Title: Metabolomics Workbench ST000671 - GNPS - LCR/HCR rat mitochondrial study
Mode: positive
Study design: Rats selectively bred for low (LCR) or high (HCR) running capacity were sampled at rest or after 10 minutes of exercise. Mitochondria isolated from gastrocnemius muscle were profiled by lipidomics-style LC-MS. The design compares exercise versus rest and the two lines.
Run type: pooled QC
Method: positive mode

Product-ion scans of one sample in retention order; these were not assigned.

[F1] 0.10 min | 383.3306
M/Z  abundance
322.9870  100
383.3303  91
130.9341  52
174.9231  36
278.9707  31
218.9476  21
339.0021  20
256.9592  19
216.9658  18
172.9777  16
260.9423  13
257.0025  13
112.9232  12
174.9422  11
190.9962  10
257.0367  10
172.9411  5
154.9325  5
339.0233  5

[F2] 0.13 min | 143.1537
M/Z  abundance
101.1023  100
59.0599  84
84.0779  48

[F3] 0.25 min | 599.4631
M/Z  abundance
133.0804  100
177.1031  70
89.0569  58
221.1268  51
199.1154  30
124.0743  28
547.3102  22
597.8479  22
73.0261  20
485.2744  18
87.0410  18
310.1826  18
353.1993  17
326.2083  16
175.0891  15
155.0935  15
102.0638  13
146.0867  13
168.0974  13
243.1411  13
190.1107  12
503.2834  11
459.2878  9
383.7262  9
159.0963  8
591.3365  8
569.3045  8
564.3347  8

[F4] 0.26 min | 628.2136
M/Z  abundance
133.0858  100
177.1114  95
89.0620  60
221.1401  45
628.2161  37
626.2954  28
73.0304  23
124.0808  23
199.1254  19
626.6667  18
547.3328  18
243.1512  17
626.5791  17
353.2156  17
155.0970  17
309.1949  17
626.4001  16
265.1641  16
87.0452  15
168.1069  15
146.0946  14
300.1916  13
459.2775  12
102.0680  11
73.0687  10
131.0704  10
626.4811  10
398.2516  10

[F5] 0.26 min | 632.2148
M/Z  abundance
133.0860  100
177.1113  95
89.0610  67
221.1377  50
632.2070  24
199.1249  24
630.2963  23
124.0811  22
265.1646  21
146.0936  21
73.0307  20
243.1521  20
630.3926  18
87.0460  18
155.0986  17
353.2155  15
309.1950  14
168.1076  13
397.2470  13
212.1340  12
371.2275  12
102.0686  11
628.5906  11
608.3896  11
630.4893  10
80.0553  9
73.0653  9
117.0904  8

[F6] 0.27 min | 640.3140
M/Z  abundance
133.0856  100
177.1113  97
89.0607  66
221.1383  42
73.0311  26
124.0805  22
265.1639  21
199.1239  20
87.0464  19
640.3121  19
638.6710  18
353.2169  17
146.0928  17
155.0996  17
591.3573  16
638.5839  16
243.1506  16
102.0678  14
309.1880  13
397.2422  13
638.6505  12
168.1070  10
638.7689  10
459.2870  9
637.2178  9
190.1188  9
117.0905  9
415.2463  9

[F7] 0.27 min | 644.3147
M/Z  abundance
133.0860  100
177.1120  91
89.0608  68
221.1398  40
644.3152  32
642.6772  30
265.1644  25
642.5864  25
642.7666  24
124.0814  22
199.1270  21
635.3857  20
73.0298  20
87.0455  18
102.0678  18
146.0947  17
243.1536  16
309.1884  15
155.0982  14
353.2130  14
117.0917  13
168.1071  13
397.2404  12
641.1301  12
591.3552  12
459.2719  11
295.6943  11
131.0717  11

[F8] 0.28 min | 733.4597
M/Z  abundance
133.0856  100
177.1121  84
733.4608  74
89.0616  57
731.5547  48
221.1378  46
731.6568  29
730.4649  27
265.1621  25
124.0811  24
309.1900  22
73.0310  22
199.1257  21
146.0937  18
731.7476  17
155.0980  16
131.0695  15
397.2545  14
590.3845  14
87.0451  14
243.1513  13
190.1230  13
731.8583  12
731.0433  12
168.1084  12
503.3033  12
459.2921  11
102.0675  11

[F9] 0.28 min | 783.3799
M/Z  abundance
133.0859  100
177.1117  88
783.3749  87
89.0607  46
221.1392  34
781.3668  33
781.6026  30
781.7076  26
781.4864  24
265.1642  23
199.1251  22
309.1929  21
124.0807  20
723.4493  20
73.0304  17
131.0717  17
781.8431  16
102.0690  16
117.0910  14
168.1064  13
679.3912  13
326.2163  13
155.1010  12
295.6929  12
175.0964  12
415.2632  12
87.0448  11
80.0555  11

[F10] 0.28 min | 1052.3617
M/Z  abundance
1052.3635  100
133.0864  24
177.1127  18
221.1361  14
1049.8169  9
1049.2626  8
1050.2194  8
1048.8572  8
89.0610  7
546.3471  7
1048.6168  5
124.0793  5
87.0473  5
201.1085  4
175.0991  4
309.1885  4
1031.6857  4
1004.6240  4
243.1607  4
159.1010  3
353.2162  3
503.3121  3
134.0885  3
265.1557  3
652.4097  3
1049.6545  3
1050.0874  3
898.5527  3

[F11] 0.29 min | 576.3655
M/Z  abundance
133.0798  100
177.1041  70
89.0564  57
221.1276  40
124.0756  28
73.0262  25
265.1542  24
574.6128  22
309.1789  22
243.1426  20
199.1148  20
503.2827  19
574.5285  19
87.0394  17
102.0633  16
415.2328  16
168.0989  16
190.1097  15
353.1943  14
344.2102  14
574.7003  14
327.1878  14
146.0854  13
155.0916  12
547.3056  11
175.0874  11
573.0613  10
504.2665  9

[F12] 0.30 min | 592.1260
M/Z  abundance
133.0861  100
177.1107  85
89.0607  68
221.1367  47
590.6222  30
73.0297  28
265.1658  24
583.3425  24
575.2917  24
146.0930  22
124.0811  22
590.5486  20
155.0990  19
87.0460  18
459.2876  16
564.3486  15
199.1250  14
102.0676  14
353.2151  13
243.1530  13
441.2641  13
589.3721  11
397.2403  11
117.0901  11
168.1051  10
80.0564  10
592.1208  10
161.0428  9

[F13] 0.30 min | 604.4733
M/Z  abundance
133.0853  100
177.1121  84
89.0608  74
221.1384  41
73.0295  27
602.6542  26
265.1653  26
102.0680  22
124.0803  21
601.1091  21
199.1252  19
146.0940  19
602.7438  19
155.0983  18
243.1510  17
601.1957  17
602.8343  16
80.0555  16
87.0458  15
168.1053  15
547.3262  14
256.1598  14
309.1943  13
604.4759  11
353.2188  10
415.2509  10
283.1809  10
371.2341  10

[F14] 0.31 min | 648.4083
M/Z  abundance
177.1132  100
133.0855  86
648.4057  77
89.0609  58
221.1425  45
646.6788  34
146.0933  32
371.2329  32
73.0301  30
124.0798  29
646.0368  28
645.2256  28
243.1524  21
102.0698  20
646.7778  19
155.1000  19
344.8902  18
591.3469  15
212.1315  14
87.0452  14
646.8589  12
631.3024  12
265.1714  12
168.1050  12
199.1239  11
309.1935  11
474.2809  11
190.1194  10

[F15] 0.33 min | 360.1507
M/Z  abundance
145.0432  100
127.0334  93
163.0529  76
325.0985  58
85.0260  46
289.0786  24
343.1087  19
97.0246  17
259.0703  15
180.0774  15
69.0321  15
198.0872  11
307.0871  10
115.0342  5
99.0400  5
277.0796  4
271.0686  4
109.0232  3
57.0331  3

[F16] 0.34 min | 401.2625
M/Z  abundance
392.7489  100
384.2353  87
401.2623  82
133.0857  39
89.0608  31
177.1116  28
221.1383  19
199.1243  11
309.1935  9
265.1662  9
243.1526  7
384.7357  6
124.0808  6
73.0303  6
393.2493  6
155.0987  6
362.2234  5
397.2453  4
80.0572  4
102.0673  4

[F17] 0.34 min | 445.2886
M/Z  abundance
445.2875  100
436.7733  100
428.2618  46
133.0856  32
89.0611  25
177.1111  22
221.1375  13
265.1643  8
199.1254  8
353.2166  6
397.2445  6
437.2754  5
243.1489  5
262.7592  5
309.1922  4
155.1004  4
414.7658  4
367.1039  4
124.0805  3

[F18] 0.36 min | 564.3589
M/Z  abundance
564.3593  100
547.3319  39
466.2154  7
133.0838  6
177.1111  5
221.1365  4
89.0611  3
309.1934  3
353.2173  1
466.7816  1

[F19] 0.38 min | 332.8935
M/Z  abundance
136.9338  100
234.9068  79

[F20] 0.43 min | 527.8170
M/Z  abundance
527.8170  100
519.3040  40
497.2326  20
365.1559  15
453.2110  13
321.1314  12
409.1829  11
133.0857  8
89.0609  5
519.8089  5
262.1302  4
177.1106  4
511.2219  4
353.2139  4
277.1041  4
463.2386  3
240.1174  3
259.2039  3
218.1035  3
356.2095  3
221.1352  2
526.1399  2
397.2483  2
378.2187  2
463.2538  2
57.0739  2
175.1024  2

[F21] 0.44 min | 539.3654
M/Z  abundance
539.3649  100
530.8528  51
133.0857  21
177.1126  14
221.1404  10
522.3373  9
441.1856  8
89.0599  8
459.2796  8
327.2011  7
371.2290  7
520.3365  6
503.3091  6
531.3560  6
344.2273  5
415.2547  4
147.0792  4
353.2171  4
175.0966  4
283.1711  4
199.1261  3
243.1528  3
388.2595  3
259.2066  3
239.1479  3
490.2298  3
87.0449  2
397.2468  2

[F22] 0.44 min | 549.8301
M/Z  abundance
549.8292  100
541.3182  29
497.2369  15
541.2565  13
409.1826  8
453.2090  8
365.1554  7
133.0858  6
89.0612  4
321.1295  4
177.1122  4
353.2133  3
284.1420  3
262.1301  3
240.1161  3
541.8158  3
277.1052  3
259.2086  3
511.2337  2
265.1615  2
306.1563  2
397.2459  2
334.1917  2
495.2259  2
467.2024  2
309.1927  2
218.1035  2

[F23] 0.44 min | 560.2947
M/Z  abundance
560.2944  100
431.1924  3
233.1905  1
277.2128  1
543.3027  1
205.0703  1
117.0184  1
209.1147  1
558.5067  1
335.2201  1
165.0922  1
161.0431  1
249.0972  1
511.2221  1
471.3189  1

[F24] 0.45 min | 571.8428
M/Z  abundance
571.8422  100
563.3305  23
541.2618  17
497.2364  9
409.1833  6
453.2005  6
555.2588  6
240.1170  5
133.0875  5
177.1137  4
365.1431  4
262.1331  3
356.1936  3
467.2005  3
365.1608  3
89.0606  3
277.1130  2
175.1000  2
259.1993  2
511.2242  2
306.1569  2
328.1675  2
397.2435  2
473.1735  1

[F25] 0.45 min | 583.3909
M/Z  abundance
583.3911  100
574.8806  36
485.2103  18
133.0856  15
177.1124  10
89.0608  8
566.3607  5
221.1375  5
520.3229  5
459.2758  5
371.2285  5
511.2935  5
259.2044  5
327.2045  4
564.3474  4
175.0977  4
503.3002  4
432.2813  3
547.3282  3
575.3740  3
397.2440  3
353.2208  3
388.2580  3
564.3732  3
309.1901  3
155.0987  2
283.1796  2
239.1454  2

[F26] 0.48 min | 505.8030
M/Z  abundance
505.8054  100
497.2932  41
453.2093  12
497.2310  11
321.1314  8
262.1271  8
277.1039  8
133.0861  7
409.1883  5
353.2247  4
218.1031  3
378.2236  3
356.2126  3
365.1662  3
504.2046  3
497.2496  3
441.2321  2
89.0620  2
365.1487  2
334.1962  2
259.2013  2
497.7876  2
497.2075  2
240.1153  2
409.2073  2
365.1416  2
177.1143  2
312.1806  2

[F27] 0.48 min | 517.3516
M/Z  abundance
517.3527  100
508.8404  50
133.0860  17
177.1119  15
500.3247  13
89.0612  11
221.1379  8
327.2027  7
283.1761  7
459.2742  6
503.3056  6
476.3062  6
509.3361  6
415.2567  5
239.1480  5
371.2303  5
265.1630  4
387.1648  4
295.6922  4
259.2042  4
397.2417  3
199.1262  3
309.1924  3
191.1032  3
515.7117  3
256.1754  3
353.2145  3
243.1519  3

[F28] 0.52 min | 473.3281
M/Z  abundance
473.3259  100
464.8136  62
456.3010  27
133.0853  25
177.1118  19
89.0605  14
283.1736  13
415.2556  13
239.1490  11
459.2690  11
147.0787  10
221.1367  10
191.1075  8
293.1995  7
327.2087  7
243.1511  7
408.7511  6
265.1624  6
371.2236  5
353.2174  5
315.2195  5
259.2059  5
367.7566  5
397.2363  5
256.1703  5
365.2664  5
465.3122  4
199.1217  4

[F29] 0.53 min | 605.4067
M/Z  abundance
605.3995  100
596.8890  20
133.0849  8
177.1099  6
89.0609  4
564.3549  3
588.3699  3
591.3638  3
221.1384  3
415.2575  3
371.2295  2
432.2876  2
597.3881  2
259.2088  2
388.2603  2
265.1647  2
476.2213  2
547.3402  2
459.2698  2
327.2003  2
503.3007  2
540.8162  1
476.2955  1
303.2260  1
147.0777  1
87.0453  1
199.1251  1
603.4694  1

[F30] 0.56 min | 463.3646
M/Z  abundance
463.3655  100
88.1125  26
405.2601  7
376.2576  6
446.2838  5
88.0778  2
461.7960  2
351.1395  1

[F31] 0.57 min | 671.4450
M/Z  abundance
671.4440  100
662.9305  18
133.0861  9
177.1116  7
89.0608  4
476.3071  2
221.1391  2
608.3803  2
652.4128  2
663.4379  2
547.3258  2
265.1620  2
635.3779  2
432.2822  2
459.2779  2
175.0976  2
415.2536  2
353.2157  2
564.3615  2
259.2056  1
520.3326  1
309.1910  1
503.2960  1
654.4083  1
371.2210  1
243.1504  1
219.1216  1
131.0714  1

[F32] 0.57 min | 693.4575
M/Z  abundance
684.9413  100
133.0862  50
177.1126  37
652.4109  29
676.3989  28
564.3524  22
89.0610  21
221.1389  17
278.2233  14
175.0950  13
397.2416  12
691.0831  12
608.3765  12
265.1637  12
503.3047  12
564.2728  11
277.2195  11
353.2209  11
147.0784  11
591.3642  10
233.1925  10
679.3989  9
441.2709  9
205.0682  9
432.2779  9
165.0914  8
117.0180  8
191.1045  8

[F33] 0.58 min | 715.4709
M/Z  abundance
715.4675  100
706.9570  12
133.0860  6
177.1113  5
696.4390  4
608.3846  3
221.1380  3
503.3018  2
679.4173  2
89.0609  2
652.4117  2
520.3293  2
397.2401  2
564.3528  2
643.3698  2
547.3306  2
265.1647  1
353.2158  1
459.2846  1
309.1874  1
707.4695  1
476.3102  1
259.2032  1
661.4014  1
698.4359  1
707.4544  1
617.3792  1
485.3148  1

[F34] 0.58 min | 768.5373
M/Z  abundance
376.2599  100
393.2864  47
751.5022  14

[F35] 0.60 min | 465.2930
M/Z  abundance
465.2920  100
277.2178  11
456.7843  8
191.0900  6
133.0865  6
233.1933  6
103.0404  5
400.7179  5
57.0740  5
117.0175  4
337.1529  4
165.0885  4
249.0941  4
321.2385  3
121.0616  3
205.0615  3
89.0616  3
209.1114  3
131.0717  2
448.2592  2
87.0451  2
177.1098  2
343.2184  2
259.2040  2
235.1331  2
261.2175  2
221.1386  1
323.7261  1

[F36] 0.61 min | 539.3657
M/Z  abundance
539.3658  100
530.8521  50
133.0857  18
177.1114  12
89.0607  9
522.3385  7
371.2289  7
503.3086  6
221.1388  6
459.2805  5
415.2546  5
531.3530  5
283.1731  5
474.7872  4
327.2033  4
147.0804  4
259.2042  4
479.2332  4
476.3111  4
199.1252  3
265.1620  3
277.2193  3
321.2477  3
309.1926  3
353.2227  3
191.1048  3
432.2774  3
300.2037  3

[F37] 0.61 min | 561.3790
M/Z  abundance
561.3773  100
552.8649  36
133.0853  10
177.1118  8
89.0606  6
221.1389  6
496.8014  5
544.3500  5
553.3677  4
371.2264  4
415.2495  4
277.2163  4
520.3319  3
327.2034  3
175.0980  3
147.0811  3
300.2038  3
476.3029  3
547.3257  3
283.1751  2
233.1881  2
459.2864  2
388.2576  2
265.1655  2
432.1941  2
243.1501  2
309.1900  2
344.2309  2

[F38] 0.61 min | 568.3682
M/Z  abundance
568.3653  100
559.8524  31
503.7925  9
277.2166  7
133.0859  5
560.3529  4
89.0609  4
177.1136  4
233.1887  4
175.1013  3
121.0637  3
165.0900  2
147.0828  2
235.1179  2
131.0697  2
191.0919  2
209.1205  2
103.0391  2
87.0459  2
265.1571  2

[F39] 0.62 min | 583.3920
M/Z  abundance
583.3913  100
574.8762  34
133.0859  13
177.1120  8
89.0609  7
221.1374  4
575.3781  4
371.2272  4
503.3115  4
518.8195  4
327.2003  3
566.3634  3
277.2168  3
547.3307  3
520.3322  3
415.2577  3
564.3535  3
265.1650  3
459.2760  3
388.2568  2
233.1901  2
353.2206  2
147.0796  2
344.2277  2
199.1257  2
476.3015  2
309.1925  2
87.0447  2

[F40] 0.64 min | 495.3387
M/Z  abundance
495.3392  100
486.8268  67
133.0859  20
177.1125  15
89.0610  12
430.7611  11
478.3119  10
283.1768  10
221.1362  8
415.2531  7
327.2027  7
371.2276  6
487.3281  6
277.2163  6
459.2745  5
476.3118  5
147.0807  4
233.1920  4
353.2169  4
435.2058  4
422.2530  4
265.1649  4
121.0675  4
300.2019  4
165.0912  4
315.2122  3
239.1460  3
199.1265  3

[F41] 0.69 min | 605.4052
M/Z  abundance
605.4058  100
596.8918  24
133.0858  11
177.1115  6
89.0607  6
588.3821  4
221.1361  4
547.3345  4
415.2534  4
564.3549  3
277.2181  3
503.3062  3
597.3947  3
591.3621  3
265.1674  2
371.2317  2
309.1934  2
233.1901  2
520.3328  2
540.8273  2
432.2798  2
397.2403  2
353.2147  2
327.2002  2
147.0793  2
259.2082  2
87.0452  2
603.4722  2

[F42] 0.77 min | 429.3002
M/Z  abundance
429.3028  100
420.7885  83
364.7271  30
133.0858  22
121.0645  21
57.0727  21
277.2196  18
177.1131  16
89.0607  16
233.1891  15
165.0912  12
209.1158  7
356.2132  7
221.1400  7
147.0800  6
421.2929  5
415.2587  5
412.2749  5
265.1664  4
371.2296  4
175.0967  4
353.2172  4
113.1338  4
397.2450  3
87.0451  3
327.2040  3
309.1921  3
135.0799  3

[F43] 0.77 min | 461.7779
M/Z  abundance
461.7802  100
444.3070  68
453.2600  50
360.2199  24
250.1885  20
359.1978  18
249.1872  15
165.0810  8
277.2154  8
57.0717  5
177.1126  4
397.2017  3

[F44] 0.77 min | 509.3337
M/Z  abundance
509.3283  100
121.0629  8
500.8023  7
492.2796  7
133.0853  6
165.0854  5
430.7670  5
87.0474  5
486.8333  4
233.1899  4
89.0645  4
103.0390  3
335.2148  3
444.7389  3
235.1325  2
277.2246  2
57.0719  2
293.2056  2
147.0752  2
500.8248  2
430.7495  2
177.1304  2
73.0315  1
277.2119  1
177.1141  1
147.0643  1
131.0691  1
113.1273  1

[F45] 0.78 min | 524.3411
M/Z  abundance
524.3406  100
515.8270  42
459.7659  15
133.0875  9
233.1891  7
277.2180  7
177.1104  5
121.0671  5
516.3357  4
221.1392  3
460.2560  3
89.0614  3
165.0886  3
321.2429  3
57.0733  3
451.2567  3
323.1713  3
499.2625  3
87.0448  3
147.0749  2
163.1102  2
191.0911  2
175.0929  2
103.0410  2
235.1364  2
129.0562  2
131.0707  2
455.2544  1

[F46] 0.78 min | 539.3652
M/Z  abundance
539.3652  100
530.8514  42
133.0860  12
474.7883  12
277.2164  10
89.0611  7
177.1119  7
233.1912  6
531.3531  5
121.0644  4
221.1367  4
165.0906  3
57.0724  3
147.0805  3
175.0965  2
265.1641  2
475.2896  2
131.0680  2
321.2372  2
520.3351  2
87.0458  2
452.7784  2
353.2171  2
283.1769  2
199.1242  1
209.1155  1
397.2341  1
191.1094  1

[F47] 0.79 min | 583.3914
M/Z  abundance
583.3929  100
574.8787  25
133.0850  7
518.8196  6
177.1115  6
277.2177  5
233.1912  5
89.0605  5
575.3839  3
503.3046  3
175.0955  2
165.0900  2
121.0635  2
321.2469  2
57.0728  2
265.1719  1
221.1387  1
441.2816  1
309.1885  1
131.0700  1
397.2384  1
149.0942  1
147.0790  1
315.1848  1
474.7837  1
259.2079  1
275.2321  1
581.5395  1

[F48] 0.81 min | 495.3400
M/Z  abundance
495.3396  100
486.8264  61
430.7648  27
133.0851  17
277.2159  13
121.0653  10
177.1126  10
89.0607  10
233.1902  9
165.0916  7
57.0731  6
221.1390  5
487.3279  5
209.1167  4
147.0825  3
422.2522  3
353.2148  3
175.0947  3
87.0441  2
265.1635  2
321.2438  2
431.2742  2
493.7617  2
131.0686  2

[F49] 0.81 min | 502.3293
M/Z  abundance
502.3321  100
493.8169  57
437.7552  16
277.2148  9
177.1095  8
133.0856  6
233.1908  6
494.3214  5
121.0645  4
147.0809  4
57.0724  4
485.3234  4
467.2919  3
89.0615  3
228.1296  3
191.0919  3
165.0909  3
87.0463  3
485.2968  3
189.0796  3
131.0663  3
149.0953  2
207.1283  2
147.0639  2
455.2397  2
272.1542  2
385.2212  2

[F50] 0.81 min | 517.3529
M/Z  abundance
517.3532  100
508.8412  50
452.7772  19
133.0859  12
277.2161  12
177.1117  8
89.0619  8
233.1903  7
121.0654  6
509.3448  5
165.0914  5
57.0733  4
221.1379  4
321.2445  3
503.3098  3
209.1161  2
444.2674  2
87.0465  2
453.2808  2
309.1911  2
147.0802  2
353.2196  2
131.0694  2
175.0964  2
243.1509  2
397.2450  2

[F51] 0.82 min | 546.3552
M/Z  abundance
546.3574  100
537.8441  24
481.7820  14
277.2154  11
529.3391  8
133.0851  7
233.1882  6
121.0663  4
538.3510  4
147.0792  4
165.0914  3
89.0627  3
177.1122  3
103.0405  3
417.2175  3
279.1418  3
131.0720  3
209.1207  2
482.2847  2
345.7452  2
87.0440  2
57.0728  2
503.3257  2
235.1166  2
544.6176  2
323.1720  2
473.2780  2
177.1246  1
